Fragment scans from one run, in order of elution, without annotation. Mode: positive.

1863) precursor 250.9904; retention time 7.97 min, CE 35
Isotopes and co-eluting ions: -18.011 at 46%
174.1313	8
205.0885	5
209.1455	4
210.0658	8
223.0643	8
232.9095	84
234.9244	100
243.0795	9

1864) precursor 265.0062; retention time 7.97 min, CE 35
236.7503	5
247.1189	12
249.0197	100
250.0862	7

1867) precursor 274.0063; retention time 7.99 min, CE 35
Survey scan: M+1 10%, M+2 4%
161.1253	20
216.9690	35
229.2905	26
230.0990	34
231.0353	23
232.9361	76
245.8537	39
246.8892	40
255.1724	100
255.9564	42

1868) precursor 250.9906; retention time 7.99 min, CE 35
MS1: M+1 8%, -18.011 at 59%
136.1383	4
207.0614	5
208.9052	7
209.9049	4
223.0409	8
232.9997	52
234.9247	100
243.2838	9

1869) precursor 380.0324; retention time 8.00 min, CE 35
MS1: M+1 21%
311.9122	100

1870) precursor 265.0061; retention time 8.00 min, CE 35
218.9965	5
221.0732	5
237.0764	4
247.0444	12
249.0211	100
250.0367	7

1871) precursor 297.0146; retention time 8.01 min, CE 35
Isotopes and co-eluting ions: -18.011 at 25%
251.1597	4
255.8160	7
279.0319	6
281.0731	100
287.7235	6

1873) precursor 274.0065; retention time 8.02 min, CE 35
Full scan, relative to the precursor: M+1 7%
149.0619	33
217.2389	31
218.1409	31
229.9110	77
230.8730	80
232.9798	100
245.1472	36
246.0688	66
246.9327	55
256.2737	33

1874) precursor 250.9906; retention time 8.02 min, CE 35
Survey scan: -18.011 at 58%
174.1479	5
207.1789	4
209.0014	7
210.0277	6
222.8840	11
232.9207	49
234.9408	100
243.2517	10

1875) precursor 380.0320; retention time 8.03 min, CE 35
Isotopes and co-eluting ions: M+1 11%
311.8972	100

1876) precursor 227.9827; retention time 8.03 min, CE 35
120.9820	19
132.9494	23
181.9247	14
184.1098	46
187.0621	100
191.2286	25
200.1185	17
204.8731	35
209.0842	55
209.9904	40

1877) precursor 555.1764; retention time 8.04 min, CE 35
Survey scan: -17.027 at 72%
356.1642	17
370.9305	60
372.0624	100
408.8975	17
457.9912	17
508.7031	32
519.8543	30
537.1467	22
539.7372	37
542.8034	22

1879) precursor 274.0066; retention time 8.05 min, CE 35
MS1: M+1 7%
200.9420	60
217.2030	45
230.0934	34
231.0189	35
232.1531	42
232.9562	61
246.9641	77
255.2328	100
256.1061	67
264.9575	34

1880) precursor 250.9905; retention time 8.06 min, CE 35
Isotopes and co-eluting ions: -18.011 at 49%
136.1303	5
207.0919	5
209.0298	6
209.8616	5
222.9091	11
232.9279	46
234.9432	100
243.2368	5

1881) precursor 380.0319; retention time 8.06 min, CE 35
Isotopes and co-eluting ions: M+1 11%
310.0093	6
311.1503	30
311.9376	100

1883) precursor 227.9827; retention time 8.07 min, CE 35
82.9188	10
109.1192	15
116.1148	11
165.1319	19
182.1287	15
184.0721	24
186.9084	100
199.9883	30
208.0585	15
210.0613	16

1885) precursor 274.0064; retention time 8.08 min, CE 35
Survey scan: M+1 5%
175.1579	34
200.9419	20
202.0856	26
217.2132	38
229.8992	25
233.0951	71
245.8593	55
246.9290	54
250.8484	24
256.1490	100

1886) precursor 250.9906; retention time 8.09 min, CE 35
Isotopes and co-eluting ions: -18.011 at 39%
174.1732	4
207.0932	5
209.0783	7
222.8587	7
233.0141	46
234.9004	100
243.1710	11

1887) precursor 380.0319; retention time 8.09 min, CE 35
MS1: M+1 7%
311.1953	15
311.9623	100

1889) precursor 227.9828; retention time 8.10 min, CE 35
101.9322	17
116.1042	18
182.1022	30
187.0735	100
198.2094	14
200.0332	17
209.0389	20
209.9850	23
211.0813	24
212.0491	14

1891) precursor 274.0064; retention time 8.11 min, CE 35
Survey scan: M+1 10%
203.1046	36
230.1243	69
231.1083	71
232.0898	50
232.9190	94
245.8405	62
246.9043	83
252.8385	30
255.1704	39
256.1308	100

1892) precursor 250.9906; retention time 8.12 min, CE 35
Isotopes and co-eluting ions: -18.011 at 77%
136.1145	5
180.1692	4
205.0516	4
207.0674	6
208.9703	7
210.0082	4
222.9497	11
232.9147	57
234.9107	100
243.0081	10

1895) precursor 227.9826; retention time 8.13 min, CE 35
165.1832	10
181.9799	15
184.1663	17
186.9932	100
191.2314	8
199.9726	16
205.0210	10
209.0795	14
210.1456	25
212.0317	9

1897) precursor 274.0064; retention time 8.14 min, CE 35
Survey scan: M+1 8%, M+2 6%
203.1051	32
217.1624	32
228.1263	19
229.8665	18
230.9568	40
233.0573	31
245.9814	35
246.9062	33
255.1431	100
256.0579	68

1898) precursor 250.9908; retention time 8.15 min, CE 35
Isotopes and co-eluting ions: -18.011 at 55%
207.0455	8
209.0819	7
209.9750	5
222.9079	13
232.9656	51
234.9341	100
243.0656	6

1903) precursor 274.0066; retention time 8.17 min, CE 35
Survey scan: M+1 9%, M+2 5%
163.1055	24
202.0174	25
217.1966	38
229.9939	35
230.9265	35
233.0047	76
245.8996	60
246.9333	46
250.9706	36
255.7418	100

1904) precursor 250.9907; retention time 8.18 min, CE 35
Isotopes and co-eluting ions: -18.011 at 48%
174.0849	5
207.0914	5
209.0156	7
210.0447	6
222.9895	11
232.9160	54
234.9137	100
243.1693	7

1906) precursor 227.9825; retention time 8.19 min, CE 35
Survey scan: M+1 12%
135.1742	29
165.0539	27
166.1973	23
182.0226	22
186.9837	100
191.0740	22
199.9629	26
205.0838	26
209.0674	34
210.1371	33

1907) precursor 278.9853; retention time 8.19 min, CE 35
193.0770	37
204.7915	16
207.0029	14
221.1013	24
234.9571	73
237.2619	24
238.0049	100
252.9741	22
260.9769	28
262.9311	97

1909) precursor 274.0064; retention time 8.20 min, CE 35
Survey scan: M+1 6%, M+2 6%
185.1720	20
228.0261	20
229.9970	64
230.8571	23
231.8851	23
233.0085	72
245.8386	43
246.8945	61
255.2667	100
255.9814	100

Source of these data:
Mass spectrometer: LTQ-FT (Thermo Fisher Scientific)
Sample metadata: blank injection
Dataset: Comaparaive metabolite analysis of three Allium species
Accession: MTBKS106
